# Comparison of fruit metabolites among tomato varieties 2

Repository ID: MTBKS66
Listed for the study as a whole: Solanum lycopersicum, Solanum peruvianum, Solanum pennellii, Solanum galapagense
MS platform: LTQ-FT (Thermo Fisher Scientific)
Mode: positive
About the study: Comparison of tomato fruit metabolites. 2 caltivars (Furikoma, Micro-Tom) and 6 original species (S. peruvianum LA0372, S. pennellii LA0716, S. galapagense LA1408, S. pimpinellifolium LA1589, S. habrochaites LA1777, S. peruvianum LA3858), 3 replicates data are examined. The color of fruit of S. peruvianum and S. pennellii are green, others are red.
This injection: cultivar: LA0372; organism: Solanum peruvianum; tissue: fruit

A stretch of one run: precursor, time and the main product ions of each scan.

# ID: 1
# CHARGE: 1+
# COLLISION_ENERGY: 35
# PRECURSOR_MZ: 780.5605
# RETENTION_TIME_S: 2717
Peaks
{315.2504, 24%}
{438.2720, 7%}
{497.3747, 15%}
{502.5029, 100%}
{518.1749, 27%}
{520.1974, 11%}
{568.6757, 53%}
{601.7401, 32%}
{618.8815, 33%}
{659.7759, 34%}
{721.4739, 17%}
{759.1223, 34%}
{761.3110, 12%}
{762.6833, 21%}

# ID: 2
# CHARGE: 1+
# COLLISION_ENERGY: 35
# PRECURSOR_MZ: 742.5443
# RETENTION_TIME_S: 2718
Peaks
{601.4216, 100%}

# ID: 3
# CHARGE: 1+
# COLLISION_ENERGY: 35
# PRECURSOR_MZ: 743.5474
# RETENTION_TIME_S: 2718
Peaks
{601.6744, 23%}
{602.4902, 100%}

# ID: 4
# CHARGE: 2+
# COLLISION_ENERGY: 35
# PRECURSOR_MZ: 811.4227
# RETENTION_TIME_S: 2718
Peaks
{308.1925, 3%}
{666.2122, 13%}
{680.4003, 67%}
{681.4791, 3%}
{723.0945, 16%}
{728.2101, 10%}
{736.8101, 100%}
{737.4803, 33%}
{788.3451, 15%}
{789.0911, 9%}
{793.6834, 8%}
{794.5234, 3%}
{802.1077, 4%}
{995.3704, 4%}
{1065.4410, 4%}
{1066.4736, 7%}
{1164.6389, 9%}
{1165.5593, 19%}
{1166.4924, 6%}
{1221.5217, 4%}
{1222.5266, 9%}
{1223.5603, 3%}

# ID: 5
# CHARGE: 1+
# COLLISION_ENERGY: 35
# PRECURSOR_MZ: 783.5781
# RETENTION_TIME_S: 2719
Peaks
{319.0000, 11%}
{320.1833, 6%}
{429.1273, 3%}
{502.3300, 73%}
{503.4046, 100%}
{520.2374, 36%}
{521.2891, 38%}
{553.7791, 5%}
{555.3278, 9%}
{599.8343, 15%}
{642.8106, 2%}
{643.4896, 4%}
{709.6797, 20%}
{736.9601, 3%}
{738.1805, 4%}
{740.2219, 4%}
{743.5109, 7%}
{750.6553, 10%}
{766.4586, 4%}

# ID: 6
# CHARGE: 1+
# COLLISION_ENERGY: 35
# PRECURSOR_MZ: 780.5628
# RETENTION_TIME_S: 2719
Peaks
{271.1543, 22%}
{358.8598, 13%}
{432.1530, 4%}
{475.8944, 21%}
{500.3986, 100%}
{502.1630, 78%}
{518.2891, 32%}
{520.2230, 88%}
{597.2534, 7%}
{599.1434, 11%}
{639.6212, 12%}
{671.4284, 20%}
{697.3350, 28%}
{724.3709, 26%}
{737.3686, 6%}

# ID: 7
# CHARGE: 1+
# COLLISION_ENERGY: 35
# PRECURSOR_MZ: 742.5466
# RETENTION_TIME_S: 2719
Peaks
{601.4584, 100%}

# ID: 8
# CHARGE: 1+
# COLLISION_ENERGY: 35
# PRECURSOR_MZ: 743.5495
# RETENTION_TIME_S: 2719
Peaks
{601.6302, 23%}
{602.5117, 100%}

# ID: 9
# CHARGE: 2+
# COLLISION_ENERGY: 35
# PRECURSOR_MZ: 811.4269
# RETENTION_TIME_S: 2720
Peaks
{666.2902, 11%}
{667.0862, 7%}
{680.2491, 55%}
{680.9944, 17%}
{723.0222, 16%}
{727.9947, 5%}
{736.7830, 100%}
{737.4732, 36%}
{788.2454, 14%}
{788.9106, 13%}
{793.6640, 12%}
{794.4056, 4%}
{995.3526, 5%}
{1065.3966, 5%}
{1066.4541, 9%}
{1067.4240, 2%}
{1164.4861, 8%}
{1165.4706, 19%}
{1166.4568, 7%}
{1221.6896, 4%}
{1222.5699, 7%}
{1223.5583, 3%}

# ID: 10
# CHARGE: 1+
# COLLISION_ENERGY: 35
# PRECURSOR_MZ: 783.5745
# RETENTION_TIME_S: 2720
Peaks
{320.3849, 12%}
{457.1962, 8%}
{464.1802, 12%}
{501.1253, 9%}
{502.4138, 100%}
{503.4013, 66%}
{504.3893, 9%}
{520.5556, 29%}
{521.2164, 51%}
{599.6240, 20%}
{600.4594, 34%}
{621.0557, 16%}
{627.7915, 11%}
{642.6513, 53%}
{724.1943, 7%}
{727.4984, 10%}
{738.2016, 18%}

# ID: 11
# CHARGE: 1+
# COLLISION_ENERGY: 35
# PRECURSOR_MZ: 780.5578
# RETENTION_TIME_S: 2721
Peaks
{341.2713, 13%}
{363.3410, 19%}
{405.1224, 11%}
{438.3446, 5%}
{455.4904, 12%}
{472.7918, 13%}
{500.2435, 23%}
{502.1631, 100%}
{518.4071, 28%}
{520.2732, 30%}
{597.2611, 19%}
{618.9672, 16%}
{639.4335, 8%}
{680.6078, 8%}
{697.5120, 36%}
{736.9952, 5%}
{763.5413, 6%}

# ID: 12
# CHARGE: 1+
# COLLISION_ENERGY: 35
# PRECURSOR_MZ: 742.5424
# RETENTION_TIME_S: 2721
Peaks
{601.4370, 100%}

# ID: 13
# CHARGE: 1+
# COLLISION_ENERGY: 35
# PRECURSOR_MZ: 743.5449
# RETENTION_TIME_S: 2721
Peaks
{601.5704, 12%}
{602.5256, 100%}

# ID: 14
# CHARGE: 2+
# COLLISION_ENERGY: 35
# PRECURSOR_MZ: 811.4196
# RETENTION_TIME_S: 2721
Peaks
{666.1913, 8%}
{667.0201, 3%}
{680.2347, 40%}
{680.9428, 10%}
{722.8221, 8%}
{723.5681, 5%}
{728.0610, 3%}
{736.9312, 100%}
{737.8992, 5%}
{788.3008, 13%}
{789.0226, 5%}
{793.6210, 6%}
{794.5835, 2%}
{802.1041, 3%}
{995.3782, 4%}
{1065.4573, 3%}
{1066.5173, 6%}
{1164.5808, 6%}
{1165.5804, 14%}
{1166.5195, 5%}
{1221.5779, 2%}
{1222.5334, 6%}

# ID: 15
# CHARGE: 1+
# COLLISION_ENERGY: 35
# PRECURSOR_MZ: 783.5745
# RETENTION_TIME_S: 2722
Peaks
{406.1561, 4%}
{498.2369, 4%}
{502.5580, 12%}
{503.4518, 49%}
{520.4092, 44%}
{521.5323, 66%}
{553.7822, 100%}
{574.2420, 9%}
{599.9572, 29%}
{601.7222, 6%}

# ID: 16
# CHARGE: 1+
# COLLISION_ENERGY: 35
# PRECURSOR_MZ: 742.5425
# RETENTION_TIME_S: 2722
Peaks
{601.4221, 100%}

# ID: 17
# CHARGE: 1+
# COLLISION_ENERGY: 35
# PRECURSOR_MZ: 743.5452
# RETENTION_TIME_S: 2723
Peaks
{601.5766, 17%}
{602.5249, 100%}

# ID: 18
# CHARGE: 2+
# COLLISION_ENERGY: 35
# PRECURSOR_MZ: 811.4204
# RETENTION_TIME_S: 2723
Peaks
{666.1379, 13%}
{666.8432, 4%}
{679.9676, 25%}
{680.5826, 43%}
{681.4472, 4%}
{722.8212, 12%}
{723.4553, 4%}
{728.1995, 6%}
{736.7984, 100%}
{737.4715, 36%}
{788.5335, 28%}
{793.5776, 12%}
{802.0802, 4%}
{994.5168, 5%}
{995.6160, 5%}
{1065.4041, 4%}
{1066.4890, 8%}
{1164.5054, 10%}
{1165.4727, 21%}
{1166.5378, 6%}
{1221.6375, 4%}
{1222.5018, 7%}

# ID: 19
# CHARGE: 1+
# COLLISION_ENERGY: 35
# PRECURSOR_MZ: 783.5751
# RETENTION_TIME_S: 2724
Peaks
{502.4568, 100%}
{503.5216, 37%}
{520.5471, 22%}
{521.4228, 18%}
{553.4304, 21%}
{574.3497, 13%}
{600.6478, 15%}
{621.4584, 5%}
{660.7055, 11%}
{724.3707, 4%}
{736.6127, 4%}

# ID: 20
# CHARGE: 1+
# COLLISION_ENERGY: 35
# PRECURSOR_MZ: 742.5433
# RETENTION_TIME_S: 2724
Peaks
{601.4702, 100%}

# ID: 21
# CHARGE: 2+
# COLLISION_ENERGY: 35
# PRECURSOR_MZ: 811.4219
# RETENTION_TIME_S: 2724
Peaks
{308.2535, 3%}
{666.2619, 12%}
{667.0579, 3%}
{680.1857, 33%}
{680.9608, 14%}
{722.7981, 10%}
{723.4344, 4%}
{728.1230, 5%}
{736.9151, 100%}
{737.8981, 5%}
{788.4643, 21%}
{793.6120, 8%}
{802.0998, 4%}
{995.4053, 3%}
{1065.4238, 3%}
{1066.4822, 7%}
{1164.4509, 5%}
{1165.5122, 14%}
{1166.4397, 5%}
{1221.7002, 4%}
{1222.5442, 7%}
{1223.5859, 3%}

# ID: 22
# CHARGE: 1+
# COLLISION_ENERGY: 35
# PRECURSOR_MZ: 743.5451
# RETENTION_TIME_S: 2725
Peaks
{601.6600, 20%}
{602.4841, 100%}

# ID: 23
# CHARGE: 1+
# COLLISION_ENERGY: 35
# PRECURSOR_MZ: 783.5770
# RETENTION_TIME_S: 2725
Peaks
{243.0907, 19%}
{320.1425, 12%}
{502.4030, 100%}
{503.4641, 84%}
{520.5182, 82%}
{521.4794, 34%}
{523.3355, 6%}
{553.8594, 38%}
{600.4182, 60%}
{603.5523, 17%}
{622.0980, 31%}
{642.5269, 52%}
{709.3855, 18%}
{724.4899, 17%}
{765.7115, 17%}

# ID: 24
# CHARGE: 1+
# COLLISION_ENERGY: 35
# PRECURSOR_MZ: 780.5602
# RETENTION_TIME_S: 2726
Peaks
{273.8943, 10%}
{448.8278, 14%}
{455.2458, 7%}
{472.4175, 51%}
{500.4933, 96%}
{502.4892, 25%}
{518.2352, 55%}
{520.3169, 100%}
{553.2962, 55%}
{559.1190, 64%}
{601.5115, 28%}
{611.3658, 24%}
{618.8919, 30%}
{638.1093, 6%}
{640.6964, 43%}
{697.1850, 40%}
{722.8923, 20%}
{737.3452, 84%}

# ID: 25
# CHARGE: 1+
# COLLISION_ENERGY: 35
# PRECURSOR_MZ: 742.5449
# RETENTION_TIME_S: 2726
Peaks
{601.3851, 100%}

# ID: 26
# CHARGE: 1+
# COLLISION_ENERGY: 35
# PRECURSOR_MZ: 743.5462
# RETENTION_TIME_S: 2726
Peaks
{601.5272, 18%}
{602.4427, 100%}

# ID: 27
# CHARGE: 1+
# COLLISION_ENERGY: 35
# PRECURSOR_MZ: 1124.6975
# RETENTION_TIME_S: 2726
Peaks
{864.4689, 2%}
{994.4592, 3%}
{995.5435, 7%}
{1037.8958, 2%}
{1038.6364, 3%}
{1065.7244, 38%}
{1066.6357, 100%}
{1067.7208, 4%}
{1096.6744, 4%}
{1105.5715, 6%}
{1106.5974, 30%}

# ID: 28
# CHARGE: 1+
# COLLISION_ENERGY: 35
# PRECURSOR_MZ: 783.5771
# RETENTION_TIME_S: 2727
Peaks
{443.3382, 10%}
{444.1739, 4%}
{480.6705, 9%}
{502.3340, 76%}
{503.2511, 100%}
{504.3615, 11%}
{520.2288, 24%}
{521.4156, 53%}
{522.0980, 21%}
{583.6664, 6%}
{599.5809, 7%}
{600.2103, 29%}
{629.4398, 34%}
{637.6824, 5%}
{687.6398, 2%}
{724.5385, 4%}

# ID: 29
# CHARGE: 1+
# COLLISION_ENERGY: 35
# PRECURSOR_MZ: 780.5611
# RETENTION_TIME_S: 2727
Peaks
{283.2651, 9%}
{333.2366, 9%}
{405.0046, 8%}
{425.4033, 10%}
{472.6591, 6%}
{500.4702, 48%}
{502.3578, 100%}
{518.3488, 44%}
{520.4953, 57%}
{548.3922, 52%}
{554.4945, 26%}
{558.3183, 31%}
{597.4258, 6%}
{599.8420, 7%}
{601.7166, 4%}
{650.5464, 13%}
{697.3068, 12%}
{700.1528, 10%}
{722.3583, 6%}
{737.1910, 15%}
{743.5037, 6%}
{759.2252, 6%}

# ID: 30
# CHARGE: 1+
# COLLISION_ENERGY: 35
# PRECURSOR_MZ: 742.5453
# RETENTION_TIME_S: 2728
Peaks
{601.4439, 100%}

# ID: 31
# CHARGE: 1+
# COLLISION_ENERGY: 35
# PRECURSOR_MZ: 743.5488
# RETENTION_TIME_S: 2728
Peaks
{601.5437, 20%}
{602.4351, 100%}

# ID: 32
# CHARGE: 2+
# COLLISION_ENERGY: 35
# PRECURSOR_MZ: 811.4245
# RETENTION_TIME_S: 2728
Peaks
{666.1337, 13%}
{666.8528, 6%}
{671.7512, 3%}
{680.3887, 59%}
{723.0477, 15%}
{728.0430, 8%}
{736.7966, 100%}
{737.4861, 38%}
{788.3286, 18%}
{789.1591, 10%}
{793.6396, 10%}
{802.1541, 6%}
{995.4570, 3%}
{1065.4385, 3%}
{1066.4521, 7%}
{1067.4590, 3%}
{1164.5667, 9%}
{1165.5398, 15%}
{1166.5034, 7%}
{1221.5457, 3%}
{1222.4470, 8%}
{1223.5208, 2%}

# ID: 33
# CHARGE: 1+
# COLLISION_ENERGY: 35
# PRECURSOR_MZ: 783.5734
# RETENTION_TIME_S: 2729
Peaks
{500.2310, 21%}
{502.1766, 100%}
{503.4050, 74%}
{519.2985, 8%}
{520.5010, 94%}
{521.3667, 52%}
{532.6235, 5%}
{600.5829, 49%}
{724.1114, 11%}
{739.0210, 12%}

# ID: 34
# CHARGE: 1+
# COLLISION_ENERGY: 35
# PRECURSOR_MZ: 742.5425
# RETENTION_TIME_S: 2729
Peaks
{601.4600, 100%}

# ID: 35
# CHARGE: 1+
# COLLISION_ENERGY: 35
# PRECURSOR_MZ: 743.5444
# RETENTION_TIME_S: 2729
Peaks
{602.3617, 100%}

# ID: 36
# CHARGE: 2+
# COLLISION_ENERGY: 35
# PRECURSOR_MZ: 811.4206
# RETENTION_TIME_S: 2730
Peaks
{666.2372, 10%}
{666.9308, 3%}
{680.2492, 45%}
{680.9982, 16%}
{722.7844, 10%}
{723.5193, 5%}
{728.1165, 5%}
{736.3275, 12%}
{737.0181, 100%}
{737.9106, 4%}
{788.4450, 20%}
{793.6668, 9%}
{794.6852, 3%}
{994.4125, 4%}
{995.4434, 3%}
{1065.4712, 4%}
{1066.4302, 7%}
{1164.5659, 10%}
{1165.5302, 12%}
{1166.5688, 4%}
{1222.5469, 6%}
{1223.5911, 3%}

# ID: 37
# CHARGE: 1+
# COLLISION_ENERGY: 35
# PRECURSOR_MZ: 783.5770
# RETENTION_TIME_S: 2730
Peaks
{431.5064, 12%}
{443.2637, 13%}
{455.4140, 9%}
{459.5183, 7%}
{499.3322, 7%}
{502.4245, 58%}
{503.4004, 99%}
{520.3693, 100%}
{521.4724, 50%}
{532.1345, 8%}
{553.3816, 12%}
{575.3840, 4%}
{600.4949, 7%}
{635.2297, 10%}
{671.6840, 9%}
{680.4969, 3%}
{685.2136, 4%}
{724.1248, 3%}
{739.0082, 9%}
{744.3695, 29%}
{765.6954, 2%}

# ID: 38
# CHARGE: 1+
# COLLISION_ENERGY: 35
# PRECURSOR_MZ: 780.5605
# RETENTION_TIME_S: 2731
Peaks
{395.4583, 7%}
{438.4017, 6%}
{498.3458, 35%}
{500.5018, 100%}
{502.3791, 63%}
{504.2836, 13%}
{518.4269, 19%}
{520.4491, 14%}
{548.1204, 40%}
{553.4238, 66%}
{561.2120, 4%}
{565.6900, 22%}
{582.2277, 10%}
{597.5546, 28%}
{601.2632, 3%}
{606.5928, 27%}
{652.1742, 26%}
{657.3524, 5%}
{697.4522, 4%}
{734.3792, 11%}
{763.5855, 17%}

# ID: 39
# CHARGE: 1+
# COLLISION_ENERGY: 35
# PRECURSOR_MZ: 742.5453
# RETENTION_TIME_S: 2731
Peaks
{601.4271, 100%}

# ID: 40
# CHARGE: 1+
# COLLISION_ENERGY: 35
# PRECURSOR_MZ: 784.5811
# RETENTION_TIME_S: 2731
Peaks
{319.9734, 9%}
{350.3163, 15%}
{387.3199, 15%}
{473.5392, 14%}
{502.3272, 18%}
{503.3575, 100%}
{504.4818, 72%}
{521.0970, 22%}
{522.3725, 24%}
{643.5604, 69%}
{644.4998, 53%}
{653.6939, 7%}
{672.6991, 31%}
{686.4888, 8%}
{701.7794, 9%}
{738.3860, 14%}
{766.4341, 56%}

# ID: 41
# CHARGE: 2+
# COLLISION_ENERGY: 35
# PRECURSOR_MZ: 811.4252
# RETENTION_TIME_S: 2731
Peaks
{665.8638, 4%}
{666.6432, 16%}
{680.2709, 61%}
{681.1169, 13%}
{722.7975, 11%}
{723.6090, 7%}
{728.1922, 4%}
{736.7629, 100%}
{737.4948, 29%}
{788.5320, 26%}
{789.5200, 3%}
{793.6846, 7%}
{794.4418, 5%}
{802.2869, 3%}
{995.4223, 4%}
{1065.5170, 3%}
{1066.4517, 6%}
{1164.5613, 9%}
{1165.5383, 15%}
{1166.4773, 8%}
{1222.5171, 6%}
{1223.6069, 4%}

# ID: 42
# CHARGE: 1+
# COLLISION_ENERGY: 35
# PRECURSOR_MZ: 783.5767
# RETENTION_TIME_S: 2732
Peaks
{393.2189, 12%}
{402.8751, 11%}
{443.3945, 4%}
{455.4064, 8%}
{502.2690, 89%}
{503.3964, 100%}
{520.4482, 27%}
{521.2402, 33%}
{600.4142, 5%}
{642.5030, 23%}
{645.6924, 3%}
{736.5915, 9%}

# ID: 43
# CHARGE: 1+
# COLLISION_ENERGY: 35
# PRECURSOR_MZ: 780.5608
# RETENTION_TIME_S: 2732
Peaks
{343.2749, 4%}
{500.2704, 75%}
{502.4395, 100%}
{504.5592, 6%}
{518.3925, 9%}
{520.1906, 21%}
{527.5648, 4%}
{548.5187, 43%}
{600.8502, 3%}
{601.5541, 5%}
{645.4431, 9%}
{653.4791, 7%}
{679.8630, 14%}
{696.7513, 12%}
{697.6341, 14%}
{737.4311, 25%}
{762.2866, 7%}
{763.5047, 6%}

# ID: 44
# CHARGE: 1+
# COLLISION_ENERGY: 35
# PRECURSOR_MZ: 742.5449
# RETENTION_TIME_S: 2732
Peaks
{601.4233, 100%}

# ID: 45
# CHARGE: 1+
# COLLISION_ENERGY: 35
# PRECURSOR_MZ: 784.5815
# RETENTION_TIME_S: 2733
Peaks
{308.1765, 24%}
{407.3652, 21%}
{458.9661, 33%}
{502.4695, 68%}
{503.2149, 57%}
{503.8334, 19%}
{504.5645, 19%}
{520.4728, 30%}
{521.2598, 32%}
{522.3752, 44%}
{546.3228, 30%}
{593.4171, 11%}
{599.2404, 12%}
{601.3311, 45%}
{607.7820, 43%}
{643.5751, 100%}
{657.3374, 30%}
{686.3964, 42%}
{730.4348, 11%}
{738.9804, 30%}
{744.3256, 18%}
{767.7273, 15%}

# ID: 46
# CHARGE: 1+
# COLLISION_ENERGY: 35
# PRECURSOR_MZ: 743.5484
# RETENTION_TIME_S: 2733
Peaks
{601.8717, 25%}
{602.4940, 100%}

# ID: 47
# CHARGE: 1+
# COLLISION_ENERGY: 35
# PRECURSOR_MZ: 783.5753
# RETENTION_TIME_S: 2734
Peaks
{453.4343, 17%}
{499.4826, 5%}
{502.1722, 100%}
{503.3220, 63%}
{520.2496, 19%}
{521.4333, 29%}
{595.2122, 12%}
{600.4811, 7%}
{601.7134, 7%}
{615.4418, 14%}
{620.3869, 14%}
{642.9689, 40%}
{681.0800, 9%}
{724.3515, 4%}

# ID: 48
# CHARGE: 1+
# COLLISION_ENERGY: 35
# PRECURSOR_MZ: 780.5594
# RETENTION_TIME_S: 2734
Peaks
{337.2250, 9%}
{441.4015, 78%}
{455.2275, 14%}
{457.2861, 35%}
{500.2546, 82%}
{502.4586, 100%}
{503.0982, 6%}
{518.3627, 51%}
{519.0372, 8%}
{520.5641, 10%}
{549.6722, 18%}
{553.7667, 85%}
{597.7059, 47%}
{617.9587, 26%}
{695.8287, 38%}
{697.7742, 16%}
{699.3901, 12%}
{700.4208, 10%}
{736.6794, 63%}
{742.3039, 19%}
{760.8016, 13%}

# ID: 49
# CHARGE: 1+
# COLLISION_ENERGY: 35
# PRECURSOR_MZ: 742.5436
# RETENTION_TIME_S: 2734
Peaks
{601.4707, 100%}

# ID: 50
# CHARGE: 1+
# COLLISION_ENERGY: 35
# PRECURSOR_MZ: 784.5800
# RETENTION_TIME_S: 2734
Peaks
{387.3558, 5%}
{406.0925, 25%}
{455.4550, 13%}
{478.2758, 5%}
{502.2552, 89%}
{503.3896, 58%}
{504.4750, 43%}
{521.3793, 37%}
{522.3842, 29%}
{523.0200, 17%}
{553.3436, 100%}
{599.5364, 7%}
{602.5824, 8%}
{616.2196, 7%}
{618.1273, 4%}
{643.5600, 20%}
{662.9706, 22%}
{671.6237, 10%}
{752.2888, 22%}
{756.2365, 8%}
{766.3141, 16%}
{767.3210, 8%}

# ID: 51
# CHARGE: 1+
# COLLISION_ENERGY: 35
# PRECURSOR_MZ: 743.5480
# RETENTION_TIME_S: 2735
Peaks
{601.6148, 30%}
{602.4885, 100%}

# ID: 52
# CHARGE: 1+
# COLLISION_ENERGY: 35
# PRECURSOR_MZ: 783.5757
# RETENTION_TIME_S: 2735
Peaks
{477.1592, 5%}
{480.8325, 5%}
{502.3797, 100%}
{503.2937, 64%}
{520.2870, 65%}
{521.4211, 26%}
{533.1633, 10%}
{619.8029, 15%}
{642.9706, 26%}

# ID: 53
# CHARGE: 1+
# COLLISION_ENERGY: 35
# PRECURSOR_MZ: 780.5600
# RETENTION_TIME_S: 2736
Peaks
{355.1777, 9%}
{376.3385, 5%}
{428.6510, 16%}
{455.2288, 20%}
{492.5184, 8%}
{500.3569, 74%}
{502.4024, 100%}
{518.3799, 20%}
{520.2495, 43%}
{546.3621, 5%}
{548.5562, 26%}
{549.4388, 4%}
{571.5909, 37%}
{579.5799, 4%}
{597.4828, 21%}
{601.8162, 7%}
{639.1957, 7%}
{680.4357, 12%}
{697.3716, 10%}
{698.6298, 7%}
{735.1905, 9%}
{736.8221, 8%}

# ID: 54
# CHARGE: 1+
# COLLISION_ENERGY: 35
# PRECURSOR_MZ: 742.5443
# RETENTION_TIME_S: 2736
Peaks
{601.3898, 100%}

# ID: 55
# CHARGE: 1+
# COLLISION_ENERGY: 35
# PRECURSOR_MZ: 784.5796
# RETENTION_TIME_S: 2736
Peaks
{386.4450, 11%}
{424.1599, 4%}
{447.1286, 78%}
{500.7431, 16%}
{502.3888, 100%}
{503.4618, 71%}
{504.4128, 66%}
{521.0842, 9%}
{521.7402, 6%}
{539.4514, 13%}
{599.7619, 7%}
{601.5734, 15%}
{609.5167, 15%}
{614.7097, 10%}
{637.1880, 17%}
{643.3826, 75%}
{644.6093, 16%}
{671.2239, 25%}
{702.1354, 13%}
{709.8242, 13%}
{741.2928, 11%}
{766.6047, 16%}

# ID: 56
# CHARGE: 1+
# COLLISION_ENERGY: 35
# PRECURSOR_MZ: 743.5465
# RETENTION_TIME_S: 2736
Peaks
{601.5060, 30%}
{602.4302, 100%}

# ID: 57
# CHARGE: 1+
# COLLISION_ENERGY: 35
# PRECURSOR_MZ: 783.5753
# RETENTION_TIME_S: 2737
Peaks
{443.4346, 15%}
{500.1118, 8%}
{501.0810, 4%}
{502.3293, 59%}
{503.3607, 70%}
{504.3141, 5%}
{520.3380, 100%}
{521.2966, 43%}
{547.3250, 8%}
{600.2723, 9%}
{601.6359, 12%}
{610.4700, 4%}

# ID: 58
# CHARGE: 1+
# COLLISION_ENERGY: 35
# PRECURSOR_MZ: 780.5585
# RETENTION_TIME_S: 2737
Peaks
{370.7518, 5%}
{460.3597, 18%}
{500.4432, 75%}
{502.5118, 74%}
{518.2789, 49%}
{520.3789, 100%}
{572.5982, 12%}
{600.3920, 9%}
{638.3414, 12%}
{680.2302, 8%}
{697.2903, 10%}
{722.5296, 16%}
{758.9100, 12%}
{763.5938, 40%}

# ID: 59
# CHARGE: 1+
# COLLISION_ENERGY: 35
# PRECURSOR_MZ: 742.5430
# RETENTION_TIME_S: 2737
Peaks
{601.4570, 100%}

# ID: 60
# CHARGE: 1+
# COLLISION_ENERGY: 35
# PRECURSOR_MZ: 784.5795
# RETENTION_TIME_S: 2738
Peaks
{253.1167, 7%}
{261.9877, 12%}
{382.6913, 16%}
{387.1992, 27%}
{502.2208, 13%}
{503.3307, 87%}
{504.3438, 100%}
{520.3010, 7%}
{521.4861, 23%}
{553.8864, 43%}
{574.1627, 9%}
{599.4007, 14%}
{601.4400, 24%}
{607.6757, 12%}
{616.1499, 17%}
{643.2708, 61%}
{670.9139, 7%}
{738.5074, 8%}
{766.4913, 28%}
{768.3751, 17%}

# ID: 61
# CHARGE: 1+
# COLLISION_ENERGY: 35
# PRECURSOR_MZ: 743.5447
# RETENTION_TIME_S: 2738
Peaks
{601.5044, 10%}
{602.5156, 100%}

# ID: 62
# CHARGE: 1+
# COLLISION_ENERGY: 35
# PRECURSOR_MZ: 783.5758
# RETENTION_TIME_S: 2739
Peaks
{417.6799, 10%}
{443.1260, 10%}
{502.4266, 66%}
{503.3015, 100%}
{520.3448, 30%}
{521.5543, 30%}
{553.2563, 20%}
{597.7368, 13%}
{600.4044, 10%}
{644.8644, 29%}
{715.1130, 5%}
{765.2371, 9%}

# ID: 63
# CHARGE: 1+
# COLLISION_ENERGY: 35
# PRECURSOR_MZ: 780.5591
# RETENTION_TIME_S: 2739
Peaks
{375.2924, 8%}
{443.3298, 6%}
{473.8193, 13%}
{500.4001, 87%}
{502.5472, 77%}
{503.9972, 18%}
{518.2480, 35%}
{520.2875, 100%}
{587.7184, 55%}
{597.4841, 27%}
{601.3010, 5%}
{607.5940, 16%}
{627.3763, 6%}
{653.3343, 13%}
{680.3846, 7%}
{695.3477, 17%}
{697.5752, 4%}
{727.3339, 28%}
{737.7774, 4%}
